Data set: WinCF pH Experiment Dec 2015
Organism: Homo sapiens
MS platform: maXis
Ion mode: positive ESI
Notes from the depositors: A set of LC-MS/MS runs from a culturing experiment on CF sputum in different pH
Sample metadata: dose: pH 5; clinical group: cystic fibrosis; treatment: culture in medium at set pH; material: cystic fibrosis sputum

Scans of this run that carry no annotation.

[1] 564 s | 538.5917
strong (>30%): 538.5914
medium (5-30%): 282.3130 536.6071 286.3076 520.5749
weak (<5%): 397.3709 300.2874 270.3093 536.4094 212.2370 408.3194 522.6010 470.3808 109.1052 127.1489 135.1202 151.1512 313.1548 518.9315 220.2181 169.1339 299.1825

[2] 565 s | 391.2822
strong (>30%): 149.0232 184.0713
medium (5-30%): 109.0984 264.2650 133.0966 183.2188 135.0485 150.0217 132.9820 335.1839 355.2517 389.3315 286.3157 389.2466 332.1465 297.2943 343.3073 174.1001 327.2302 167.0822 338.1186 328.1983

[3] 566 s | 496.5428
strong (>30%): 496.5398 254.2435 272.2541 255.2467
medium (5-30%): 270.2697 268.2969 244.2587 494.5496 256.2899 163.1480 272.2881 167.0766 329.2679 242.2488 452.3199 225.1896 397.3571 479.5341 188.0640 221.1478 273.2555 282.3193

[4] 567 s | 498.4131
strong (>30%): 496.5417 254.2434 272.2582
medium (5-30%): 255.2495 254.2828 282.3127 268.2970 478.5335 424.3893 401.8087 496.2982 286.3060 105.0881 140.0631 244.2585 215.1376 496.4942 162.1187 364.2018 270.2808 240.2732 495.3000

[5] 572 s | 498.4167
strong (>30%): 496.5430 254.2457 254.2795
medium (5-30%): 272.2561 268.3016 424.3795 255.2499 132.0976 272.2884 256.2972 301.2221 226.0654 181.0754 174.1030 284.1036 283.2197 173.1260 210.2186 479.5184 498.4176 227.2627 287.2048

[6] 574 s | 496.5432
strong (>30%): 496.5432
medium (5-30%): 272.2532 494.5587 254.2455 494.5246 242.2484 478.5325 272.2954 478.4882 424.3789 216.1920 461.4596 277.2424 493.3154 147.1116 269.2963 244.2601 255.2534 246.2573 259.1276 273.3001 479.5352

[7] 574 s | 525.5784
strong (>30%): 522.5951 525.5792 523.6000 506.5668 282.3134 268.2929
medium (5-30%): 284.2906 283.3124 286.3067 351.1791 507.5673 270.2862 322.2112 341.3063 482.5263 469.3637 234.0858 185.1343 254.2843 255.2444 256.3032 479.5439

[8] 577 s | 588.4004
strong (>30%): 545.3604
medium (5-30%): 527.3552 546.3613 347.3448 189.0826 588.4061 531.3975 195.0043 293.2018 528.3557 120.0791 425.4034 179.0663 217.1927 113.0572 134.9999 216.1071 263.1527 545.4925 547.3627 523.4105 339.2562

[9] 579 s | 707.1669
strong (>30%): 184.0714
medium (5-30%): 185.0746 707.1669 356.0623 357.0580 482.3816 130.0772 312.9644 123.1194 286.3114 301.0509 153.1297 438.3991 111.1167 297.0848 450.2917 705.4552 177.1083 225.0556 186.0739 605.6028 137.1309

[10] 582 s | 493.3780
strong (>30%): 433.3214 405.3250 451.3290 434.3218
medium (5-30%): 406.3282 155.0078 452.3346 254.2873 435.3215 478.5208 123.9482 337.3733 329.1822 222.1813 247.1066 107.0867 210.0886 172.1462 433.1873 407.3237 98.9823 491.4017

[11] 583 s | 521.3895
strong (>30%): 322.1982 268.2990 255.2398 282.3061 269.2964 323.2004 283.2917 266.2795 149.0153 502.2751 519.4034 167.0976 225.2708 267.1587 165.0047 254.2831 256.2554 123.1196 518.5303 277.2226 308.3188 301.2148

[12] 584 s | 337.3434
strong (>30%): 121.1062 298.3060 154.1203 107.0866 109.1000 134.0960 167.1000 255.0823 119.0856 120.0812 143.0767 215.1350 269.0743 251.1226 279.1521 322.6751 219.0011 88.0807 123.1151 158.0743 270.7138 297.1261

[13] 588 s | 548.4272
strong (>30%): 282.2747 548.4263 508.5453 509.5532
medium (5-30%): 461.2675 492.5457 546.5703 534.1857 153.1299 270.3151 310.3129 133.0897 356.1853 433.3182 528.7823 245.1480 534.5563 282.3337 405.3481 457.3691 149.1367 196.1258

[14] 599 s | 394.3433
strong (>30%): 394.3422
medium (5-30%): 184.0709 119.0875 264.2580 150.0432 127.1082 243.1778 127.0051 170.0939 149.0197 239.1398 176.0592 303.2183 95.0877 337.1642 125.0924 224.1406 372.4310 293.0888 206.1219 303.2945 144.1317

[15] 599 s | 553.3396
strong (>30%): 497.2780 498.2802
medium (5-30%): 492.5454 282.3110 508.5410 284.2548 268.2947 441.2102 550.6274 493.5507 283.2793 499.2906 226.2445 550.4352 551.3998 510.5519 200.1549 506.5683 254.2824 551.5870 296.3310 269.3119

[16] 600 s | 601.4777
strong (>30%): 601.4753 321.2388
medium (5-30%): 107.0885 130.1564 599.4583 322.2398 599.4263 476.3135 245.1162 352.3489 329.1271 95.0664 313.1574 598.6068 113.0992 466.2365 118.0831 162.0680 599.1711 341.3017 599.5014 295.1618

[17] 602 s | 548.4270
strong (>30%): 282.2756 548.4258 508.5465
medium (5-30%): 283.2809 284.2918 509.5508 492.5479 364.1761 270.3127 323.1969 267.1566 363.1740 487.3805 283.9758 545.5110 109.0665 167.0667 501.4273 133.0851 472.1501 512.5611 162.0431

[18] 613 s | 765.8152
strong (>30%): 184.0704 508.5425 627.5352 509.5449 628.5408
medium (5-30%): 185.0734 341.2988 510.5675 164.0066 361.2762 508.5968 482.3178 146.9787 335.1816 762.6063 763.6065 260.1606 330.2733 605.5503 191.9993 268.7252 97.1027

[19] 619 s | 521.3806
strong (>30%): 327.2469 355.2808 268.2956 521.3780 506.5657 349.2375 377.2684 127.1096 382.3664 254.2852 282.3112 300.3322 424.4107 356.2854 149.0226 357.2951
medium (5-30%): 128.1101 425.4211 272.2908 387.2123 518.4237 125.1306

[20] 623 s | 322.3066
strong (>30%): 322.3078
medium (5-30%): 110.0585 282.1416 269.1581 147.0796 202.1338 320.1718 123.1168 126.1282 133.0753 152.1051 195.1185 275.1629 319.2547 121.0980 207.0930 111.0681 261.1335 320.3070 308.1568 110.1002 203.1412

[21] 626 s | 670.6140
strong (>30%): 670.6100 166.0969
medium (5-30%): 124.0890 667.6146 165.1124 387.4196 538.5965 111.1231 101.0641 162.1089 205.1589 383.3297 147.0851 347.3154 167.0946 161.1097 125.1304 145.1147 605.4705 130.0939 220.9975 95.0841

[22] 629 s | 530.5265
strong (>30%): 530.5250 528.5496
medium (5-30%): 270.3182 254.2575 262.1539 293.0690 399.3543
weak (<5%): 237.1095 239.0450 371.6725 487.3994 429.3721 466.4822 273.1824 294.2205 357.3152 206.8879 288.3069 527.9456 228.1831 269.1656 398.3538

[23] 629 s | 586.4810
strong (>30%): 586.4775
medium (5-30%): 584.6002 221.1185 286.3100 508.5450 581.0055 133.0965 117.0766 153.0855 113.0912 532.3627 183.0599 527.4478 163.0670 584.4031 250.1533 522.4012 331.1470 139.0981 437.2221 457.3517 124.0847

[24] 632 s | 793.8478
strong (>30%): 508.5435 509.5496
medium (5-30%): 184.0719 510.5531 164.0093 511.5598 790.5403 649.5207 791.5410 110.0673 653.5487 727.5175 538.6107 627.5551 350.2635 290.1465 604.3277 112.1229 607.5474 249.1830 790.6747 508.6997

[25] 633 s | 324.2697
strong (>30%): 324.2694
medium (5-30%): 143.0865 210.1089 124.0877 112.0206 99.0262 145.0858 295.1663 166.0560 119.0815 121.0987 125.0906 183.0871 215.0654 216.0753 153.0341 277.1797 306.1447 250.1128 280.2963 310.0949 134.1054

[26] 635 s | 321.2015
strong (>30%): 99.0121 238.0961 212.1015 282.3129 150.0994 221.0977 213.1001 207.1366 100.0225 184.2047 281.0950 202.0977 303.1633 205.0931 196.1117 240.1331 277.1262 305.1569 214.1039 290.1121 207.0393 224.1052

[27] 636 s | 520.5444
strong (>30%): 520.5474 254.2796
medium (5-30%): 268.2945 296.3266 502.5327 322.3475 481.4350 518.5349 518.4522 111.1181 464.5124 270.3195 265.1431 436.4993 503.5293 282.2831 294.9815 339.1647 436.3249 489.4681 298.3153 224.1620

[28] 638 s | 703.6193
strong (>30%): 703.6268 184.0695
medium (5-30%): 97.0772 139.0745 700.7337 644.6055 184.1049 390.3435 101.0680 291.2271 643.6157 430.3362 658.5345 645.6015 221.1568 286.3042 534.5111 198.8607 608.3894 701.4250 701.5880 241.1734

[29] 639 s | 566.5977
strong (>30%): 282.3139 300.2911 520.5731 254.2765 564.6038 286.3070
medium (5-30%): 564.4584 284.2892 464.5110 563.4622 268.2980 361.3168 510.5643 548.5718 291.1456 283.3159 226.9503 564.5341 176.0594 298.1306 124.0829 163.0947

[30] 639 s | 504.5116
strong (>30%): 504.5137
medium (5-30%): 502.4622 502.5052 256.2576 124.0922 219.1686 475.2689 270.3183 72.9553 95.0858 369.1966 201.0984 147.1185 374.8754 139.1073 459.3600 102.0918 127.1487 292.9802 252.2310 162.0479 167.0921

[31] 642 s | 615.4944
strong (>30%): 615.4969
medium (5-30%): 321.2388 613.4751 245.1167 480.5368 322.2451 124.0865 557.4590 286.3099 553.3441 110.0757 287.3053 342.3536 588.7943 611.9208 166.1198 288.3103 112.0786 312.3354 97.1028 223.0921 158.9604

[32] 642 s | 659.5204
strong (>30%): 659.5200
medium (5-30%): 521.4475 656.5123 133.0860 252.2612 657.5053 657.5803 156.1805 619.4432 124.0856 251.1227 335.3349 339.2874 601.4227 140.0728 321.2408 94.0671 158.9629 291.2138 152.0763 348.2123 111.0790

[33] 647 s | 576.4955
strong (>30%): 576.4950 520.5788
medium (5-30%): 573.4729 296.3313 284.2931 574.5131 492.4022 258.2836 122.0697 127.1221 303.1466 325.3235 538.5958 340.2899 340.3519 428.8744 266.1089 573.6000 229.2357 323.3350 560.5746 209.1159

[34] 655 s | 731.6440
strong (>30%): 184.0713
medium (5-30%): 731.6481 466.5353 127.1482 729.6217 286.3067 185.0726 671.6283 729.5195 489.4942 366.2044
weak (<5%): 445.4830 165.1629 660.5363 592.5548 183.2133 507.5457 632.3291 634.5786 663.4108 728.6697 147.1090

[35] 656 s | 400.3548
strong (>30%): 400.3546
medium (5-30%): 165.1016 118.0898 195.1359 124.0853 172.1319 398.3736 133.0942 244.2086 153.1224 397.4258
weak (<5%): 122.0937 97.0656 317.3124 385.3481 120.0899 184.0726 290.2849 191.1355 208.9288 386.3504 173.1308

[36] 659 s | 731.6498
strong (>30%): 184.0707
medium (5-30%): 729.5966 591.5451 466.5362 721.8438 729.6882 489.4975 591.5323 592.5428 669.5954 340.2835 111.0455 185.0806 141.1642 186.0713 728.5652 98.9786 174.1734 177.1586 728.7111 264.2621 109.0976

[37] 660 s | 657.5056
strong (>30%): 657.5074
medium (5-30%): 264.2688 265.2660 141.1689 466.5271 655.5198 597.5601 380.1831 599.5685 113.1291 339.2927 175.0534 276.2732 210.1547 291.1900 210.1893 324.3199 197.1237 551.5078 522.5648 319.2247 291.2613

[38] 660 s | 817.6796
strong (>30%): 184.0698
medium (5-30%): 817.6828 466.5389 815.7335 312.1246 269.1167 534.8242 812.2768 815.9183 165.1144 131.1155 185.0719 481.2168 181.1980 814.8349 125.0015 538.5915 164.0000 149.1317 95.0627 510.5733 816.0944

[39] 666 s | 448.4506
strong (>30%): 448.4534
medium (5-30%): 133.0623 129.1202 217.1197 249.1767 269.1953 265.0948 268.2991 165.0916 421.4510 191.0616 246.1577 402.2922 403.1819 123.0777 233.1045 433.3985 141.0936 373.1655 199.0630 215.1353 385.2551

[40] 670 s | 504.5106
strong (>30%): 504.5136
medium (5-30%): 219.1714 501.4321 365.2079 162.9982 501.3608 176.0567 268.2522 280.2854 206.0877 362.3111 418.3903 334.3267 251.1190 254.2475 253.1867 337.3614 148.1257 476.5090 144.0745 444.3962 502.5209

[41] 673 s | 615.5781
strong (>30%): 615.5765 357.0655 356.0667
medium (5-30%): 268.9934 285.0074 302.0991 221.0841 240.0933 239.1022 355.0704 170.0636 418.9994 301.0561 282.0489 288.0107 167.0747 144.1109 222.0766 336.2537 483.5400 148.9767 223.0900

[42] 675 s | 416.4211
strong (>30%): 416.4221
medium (5-30%): 414.3251 121.1005 205.0843 129.0904 184.0696 149.1290 147.0437 324.3193 97.0634 207.2194 318.2014 120.9846 125.0947 215.0063 217.1249 286.3183 270.2262 281.1281 139.0744 150.1284 360.1876

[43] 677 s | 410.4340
strong (>30%): 410.4335 158.1517 312.3261
medium (5-30%): 280.2972 135.0069 228.1141 182.1869 294.2308 173.1256 281.2987 162.1013 337.2015 196.2034 313.3271 113.1312 218.0814 395.2058 149.0177 268.2994 348.3497 184.1078 408.4276

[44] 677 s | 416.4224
strong (>30%): 416.4214
medium (5-30%): 319.2455 357.2477 360.1996 193.1500 357.2890 137.0961 362.2967 124.0875 255.1205 378.2670 264.1438 290.2817 414.2254 153.0487 339.1464 181.0777 265.1399 325.1619 329.2397 414.3187 274.2547

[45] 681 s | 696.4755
strong (>30%): 560.4966
medium (5-30%): 561.5060 466.5255 562.4993 663.4579 551.5922 253.2918 607.3754 694.6273 125.1283 264.2731 320.1555 160.9896 325.3054 631.4951 153.0611 162.9960 217.1928 455.5002 577.5179 158.9580 283.2612

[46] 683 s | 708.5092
strong (>30%): 607.3945 663.4551 664.4550 551.3243 495.2653 608.3929 552.3326
medium (5-30%): 553.3254 665.4531 706.5679 687.4688 706.6474 534.8656 641.5206 184.0668 664.5746 171.1095 607.5120 163.0035 609.4083 597.2858 639.5031

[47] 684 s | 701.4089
strong (>30%): 701.4106
medium (5-30%): 562.5065 605.5342 686.4709 184.0701 163.1433 383.2129 561.5004 162.0710 686.4293 165.1579 192.0658 685.4229 560.5023 559.9907 584.5717 687.4245 699.4438 563.5057 373.1038 697.3582 699.6669

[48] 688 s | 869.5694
strong (>30%): 207.1219 208.1069 209.1018
medium (5-30%): 150.0644 165.1137 205.1114 206.1294 209.1341 210.1128 686.5534 206.1650 867.7155 210.1331 204.1204 166.1076 201.0759 204.0524 208.0589 865.7092 162.1011 352.9468 201.1041

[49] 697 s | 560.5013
strong (>30%): 560.5024 558.5557
medium (5-30%): 282.2882 529.1219 522.5593 436.3220 299.3036 392.3193 160.1159 195.1143 147.0541 555.5928 135.1182 311.0518 124.0879 488.4892 193.0815 286.3130 288.1560 557.4935 371.1948 401.2330

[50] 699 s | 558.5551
strong (>30%): 558.5528
medium (5-30%): 556.5337 555.6133 556.3668 556.5590 556.5881 231.2071 540.4778 301.1338 379.1859 490.4868 439.3303 417.3773 543.4907 216.9193 271.2428 258.2917 324.2719 213.1472 555.4293 357.1070 124.0848

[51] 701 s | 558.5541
strong (>30%): 558.5558
medium (5-30%): 124.0893 255.2851 378.3815 200.1293 103.0781 280.2949 303.2975 121.1025 194.9964 160.0721 265.2641 466.5188 258.0939 166.0629 175.1080 248.1723 301.1306 111.0493 117.0870 279.1245 286.3043

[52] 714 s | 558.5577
strong (>30%): 558.5604
medium (5-30%): 556.5400 346.9195 515.3935 556.4734 555.5671 417.6642 279.1859 170.0531 253.2762 533.2907 124.0833 351.2206 265.2762 509.5821 266.2679
weak (<5%): 371.2058 539.5341 257.1508 367.1112 375.0921 496.5756

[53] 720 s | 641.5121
strong (>30%): 641.5129
medium (5-30%): 574.5027 124.0849 639.3954 293.1789 638.5602 575.5193 143.0058 425.2066 422.4032 363.2292 327.1913 536.5605 132.1011 207.2032 559.4324 135.1181 497.4005 499.2867 109.0730 315.1816 379.1656

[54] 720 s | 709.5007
strong (>30%): 641.5082 642.5154
medium (5-30%): 707.6028 250.2735 333.2169 174.1005 190.1261 172.0724 510.5480 642.6157 190.0411 649.5434 439.0461 649.8525 664.6323 233.2081 339.0997 167.1057 333.8523 111.0919 184.0705 315.3793

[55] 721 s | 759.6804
strong (>30%): 184.0720 759.6816
medium (5-30%): 757.6696 756.5707 137.1314 669.5152 185.0723 184.0436 286.3096 618.6289 97.0737 615.4832 619.4005 162.9990 132.0943 459.3407 139.0750 351.2470 484.5208 700.6343 125.0819 221.1399

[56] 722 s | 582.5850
strong (>30%): 582.5853 520.5778
medium (5-30%): 311.2942 298.3102 580.5427 521.5889 264.2637 542.5775 537.5750 299.3099 580.4951 268.2873 144.1090 144.1806 162.0490 305.2492 502.4870 538.5835 580.3647 395.2436 283.3147 184.9811

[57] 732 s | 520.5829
strong (>30%): 520.5820 518.5672 482.5336 492.5469
medium (5-30%): 268.2958 282.3118 254.2830 266.2850 270.3137 270.2792 502.4986 284.2944 125.0733 429.3290 230.1283 124.0862 206.1262 439.3261 357.1555 102.0924 506.5739 241.1502

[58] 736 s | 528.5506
strong (>30%): 528.5534 525.5762
medium (5-30%): 526.5853 526.5250 254.2887 255.2834 283.3179 226.2482 267.1126 526.3873 199.0299 215.0600 273.3002 282.3097 392.2762 249.1020 189.0942 277.0645 163.0905 262.2483 148.0346 268.3063

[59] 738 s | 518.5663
strong (>30%): 109.1061 502.4943 516.4988 515.5430 105.0946 163.1562 461.3579 344.9489 270.2839 342.2845 209.0098 124.0878 286.3229 165.1276 230.1971 111.0898 259.1248 506.4637 137.1289 140.9049 215.1414 284.2858

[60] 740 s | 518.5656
strong (>30%): 518.5583
medium (5-30%): 270.3091 504.4841 516.5455 296.1752 379.7852 280.2701 180.1805 242.9746 515.4876 515.5349 284.2899 502.4922 515.2710 268.2931 343.2270 266.2715 264.2770 359.2091 270.2783 429.2953 193.0152

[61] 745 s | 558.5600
strong (>30%): 558.5593 556.5673
medium (5-30%): 555.5721 301.0223 158.9615 274.0909 269.3133 452.4770 267.0474 111.0941 232.0681 271.2743 107.9630 339.1913 314.1625 223.0925 191.0262 193.0069 225.0088 241.0479 495.5647 515.4244

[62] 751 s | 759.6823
strong (>30%): 184.0708
medium (5-30%): 759.6834 494.5679 757.6639 483.5323 185.0806 302.0164 698.6466 125.0041 104.1046 757.7205 279.0911 147.9837 756.4996 277.2092 326.3253 429.3117
weak (<5%): 251.2778 740.5474 124.0857 556.5021 756.8113

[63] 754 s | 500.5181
strong (>30%): 497.5743 500.5187
medium (5-30%): 498.5772 496.5753 123.0976 282.3146 397.2362 256.2906 479.5360
weak (<5%): 195.1751 442.2336 480.5470 369.0982 488.1017 255.2861 106.0648 125.0862 286.3127 411.1767 122.0895 272.3292 453.3731
